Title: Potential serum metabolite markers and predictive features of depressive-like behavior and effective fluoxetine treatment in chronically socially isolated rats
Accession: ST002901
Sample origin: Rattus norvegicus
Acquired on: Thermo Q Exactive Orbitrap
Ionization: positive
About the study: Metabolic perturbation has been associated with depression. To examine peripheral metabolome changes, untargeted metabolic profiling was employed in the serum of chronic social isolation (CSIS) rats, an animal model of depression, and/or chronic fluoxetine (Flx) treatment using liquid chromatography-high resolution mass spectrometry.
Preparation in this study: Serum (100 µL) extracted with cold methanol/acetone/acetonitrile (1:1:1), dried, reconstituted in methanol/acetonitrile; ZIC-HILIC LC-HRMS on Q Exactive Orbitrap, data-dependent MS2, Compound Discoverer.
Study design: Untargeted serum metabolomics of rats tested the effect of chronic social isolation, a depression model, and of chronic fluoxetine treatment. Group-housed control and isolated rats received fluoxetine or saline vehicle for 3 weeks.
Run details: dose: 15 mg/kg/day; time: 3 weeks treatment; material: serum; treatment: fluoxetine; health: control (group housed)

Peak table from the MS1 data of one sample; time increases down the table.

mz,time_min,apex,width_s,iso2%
83.0561,0.17,1.3e5,28,-
83.0802,0.17,3.4e4,14,-
105.0422,0.22,4.4e5,25,-
64.0159,0.22,3.1e5,18,-
129.1384,0.22,2.5e4,28,-
156.0418,0.22,2.1e4,21,-
118.0861,0.46,5.4e5,18,-
83.0804,0.46,3.2e4,29,-
133.0632,0.46,1.9e4,29,-
183.1013,0.76,5.8e5,14,-
738.6001,0.87,1.6e6,10,-
671.5737,0.87,1.5e6,10,-
447.3825,0.87,1.3e6,10,-
706.6105,0.87,1.1e6,10,-
445.3665,0.87,8.7e5,10,-
896.7674,0.87,3.2e5,17,-
898.7819,0.87,2.4e5,27,-
303.2310,0.93,1.3e6,13,-
317.2103,0.93,8.4e5,10,-
319.2259,0.93,8.4e5,10,-
117.0696,0.93,7.7e5,13,-
119.0853,0.93,7.4e5,17,-
131.0853,0.93,7.0e5,10,-
147.1166,0.93,6.8e5,10,-
175.1478,0.93,6.1e5,10,-
335.2207,0.93,6.1e5,10,-
105.0697,0.93,5.1e5,10,-
152.0703,0.93,5.0e5,17,-
161.1321,0.93,5.0e5,13,-
315.1946,0.93,4.7e5,10,-
333.2050,0.93,4.5e5,10,-
135.1166,0.93,4.2e5,10,-
115.0540,0.93,4.1e5,13,-
121.1009,0.93,3.9e5,13,-
129.0696,0.93,3.9e5,20,-
165.0907,0.93,3.9e5,17,-
351.2156,0.93,3.8e5,20,-
279.2311,0.93,3.8e5,13,-
128.0618,0.93,3.7e5,10,-
295.2259,0.93,3.7e5,10,-
133.1009,0.93,3.7e5,13,-
145.1009,0.93,3.1e5,10,-
211.1688,0.93,3.1e5,17,-
109.1010,0.93,3.0e5,10,-
123.1166,0.93,2.8e5,20,-
143.0853,0.93,2.8e5,17,-
141.0696,0.93,2.2e5,17,-
132.0805,0.93,2.2e5,13,-
159.1165,0.93,2.1e5,10,-
181.1219,0.93,2.1e5,17,-
205.1219,0.93,1.9e5,10,-
200.1642,0.93,1.6e5,23,-
121.0645,0.93,1.3e5,13,-
181.0790,0.98,6.1e5,10,-
169.0856,0.98,6.0e5,13,-
168.1015,0.98,4.1e5,13,-
123.0802,0.98,3.7e5,13,-
337.2362,0.98,3.0e5,20,-
194.1172,0.98,2.3e5,20,-
556.4401,0.98,2.1e5,17,-
219.1738,0.98,2.0e5,10,-
135.0802,0.98,2.0e5,13,-
293.2103,0.98,1.9e5,27,-
151.1114,0.98,1.7e5,17,-
137.0959,0.98,1.6e5,17,-
281.1737,0.98,1.3e5,24,-
209.1168,0.98,1.2e5,20,-
139.0750,0.98,1.2e5,27,-
195.1375,0.98,1.1e5,17,-
111.0803,0.98,1.1e5,13,-
167.1063,0.98,1.1e5,17,-
397.3085,0.98,9.4e4,20,-
171.1377,0.98,9.1e4,20,-
60.0445,1.04,1.5e6,13,-
130.0648,1.04,1.3e6,20,-
114.0911,1.04,1.1e6,13,-
106.0649,1.04,1.1e6,13,-
344.2270,1.04,1.0e6,20,-
84.0572,1.04,1.0e6,23,-
61.0398,1.04,9.2e5,13,-
874.7812,1.04,6.4e5,13,-
226.1431,1.04,5.2e5,10,-
177.0906,1.04,4.8e5,13,-
139.1114,1.04,4.6e5,13,-
212.1275,1.04,4.0e5,10,-
872.7663,1.04,3.8e5,20,-
125.0958,1.04,3.7e5,13,-
86.0961,1.04,3.1e5,17,-
67.0417,1.04,2.2e5,70,-
128.1067,1.04,2.1e5,20,-
848.7660,1.04,2.1e5,17,-
306.2053,1.04,2.1e5,14,-
237.1841,1.04,1.9e5,13,-
144.0805,1.04,1.8e5,13,-
102.0660,1.04,1.7e5,20,-
466.3515,1.04,1.7e5,24,-
196.1327,1.04,1.6e5,14,-
101.0707,1.04,1.6e5,20,-
251.1844,1.04,1.4e5,20,-
209.1280,1.04,1.3e5,10,-
599.5025,1.04,1.3e5,20,-
214.1432,1.04,8.8e4,10,-
74.0599,1.09,1.3e6,20,-
104.1068,1.09,7.4e5,24,-
83.0631,1.09,4.8e5,14,-
627.5332,1.09,3.2e5,20,-
170.1171,1.09,3.2e5,14,-
208.1328,1.09,3.1e5,14,-
876.7969,1.09,2.9e5,14,-
192.1379,1.09,2.1e5,17,-
250.1795,1.09,1.6e5,14,-
206.1170,1.09,1.4e5,10,-
296.1343,1.09,9.6e4,14,-
236.1639,1.09,9.2e4,24,-
83.0531,1.09,6.7e4,27,-
223.1688,1.15,9.9e5,14,-
222.0675,1.15,6.9e5,24,-
167.1176,1.15,3.7e5,10,-
205.0411,1.15,3.4e5,24,-
169.1332,1.15,3.1e5,10,-
153.0655,1.15,2.3e5,10,-
242.0750,1.15,1.8e5,17,-
137.0707,1.15,1.6e5,14,-
108.0806,1.15,9.0e4,24,-
386.1353,1.21,6.0e5,20,-
280.1535,1.21,5.0e5,14,-
220.0969,1.21,2.4e5,37,-
319.2257,1.21,1.5e5,10,-
504.3223,1.21,1.5e5,10,-
150.0911,1.21,1.4e5,17,-
183.1012,1.27,9.8e5,14,-
88.0391,1.27,4.9e5,147,-
301.2151,1.27,4.8e5,10,-
111.0550,1.27,2.9e5,14,-
203.0698,1.27,2.8e5,10,-
205.0967,1.27,2.1e5,14,-
151.0863,1.27,2.0e5,14,-
158.0961,1.27,1.7e5,17,-
100.0391,1.27,3.5e4,43,-
266.1299,1.27,3.4e4,14,-
71.0127,1.27,2.2e4,20,-
220.0882,1.32,1.4e6,14,-
228.1588,1.32,1.3e5,14,-
130.0609,1.32,1.1e5,14,-
269.1375,1.32,8.5e4,17,-
294.2266,1.32,2.3e4,20,-
166.0859,1.38,1.3e6,13,-
240.1587,1.38,1.0e6,13,-
251.0842,1.38,1.0e6,10,-
196.0965,1.38,9.9e5,13,-
223.0515,1.38,7.2e5,17,-
351.2154,1.38,6.1e5,20,-
154.0495,1.38,6.0e5,17,-
200.1277,1.38,5.8e5,13,-
252.1587,1.38,5.3e5,17,-
120.0805,1.38,4.0e5,13,-
227.1385,1.38,4.0e5,13,-
208.0964,1.38,3.7e5,10,-
214.1432,1.38,3.5e5,20,-
180.1015,1.38,3.4e5,13,-
161.0706,1.38,3.2e5,13,-
322.2003,1.38,3.2e5,10,-
267.1700,1.38,3.1e5,13,-
270.1692,1.38,2.9e5,17,-
230.1382,1.38,2.9e5,20,-
181.0966,1.38,2.6e5,29,-
177.0462,1.38,2.4e5,13,-
241.1538,1.38,2.4e5,17,-
254.1380,1.38,2.3e5,17,-
224.1276,1.38,2.2e5,13,-
154.0859,1.38,2.1e5,20,-
165.1019,1.38,2.1e5,10,-
235.1686,1.38,2.0e5,13,-
225.0486,1.38,1.9e5,30,-
222.1122,1.38,1.9e5,13,-
317.2101,1.38,1.9e5,13,-
333.2048,1.38,1.8e5,26,-
324.2158,1.38,1.8e5,10,-
228.1225,1.38,1.8e5,13,-
254.1743,1.38,1.7e5,10,-
237.1228,1.38,1.7e5,10,-
242.1379,1.38,1.7e5,13,-
251.1381,1.38,1.6e5,26,-
226.1067,1.38,1.6e5,26,-
264.1587,1.38,1.5e5,14,-
308.1846,1.38,1.3e5,17,-
155.0699,1.38,1.3e5,13,-
286.1640,1.38,1.2e5,13,-
155.1175,1.38,1.2e5,17,-
117.0696,1.38,1.2e5,20,-
209.1166,1.38,9.4e4,13,-
151.1114,1.38,9.3e4,17,-
304.1745,1.38,6.5e4,26,-
235.1319,1.38,6.0e4,17,-
238.0623,1.38,5.5e4,24,-
195.1223,1.44,1.6e6,13,10
140.1067,1.44,8.4e5,13,-
134.0961,1.44,6.1e5,13,-
184.0964,1.44,4.4e5,16,-
151.0962,1.44,4.2e5,16,-
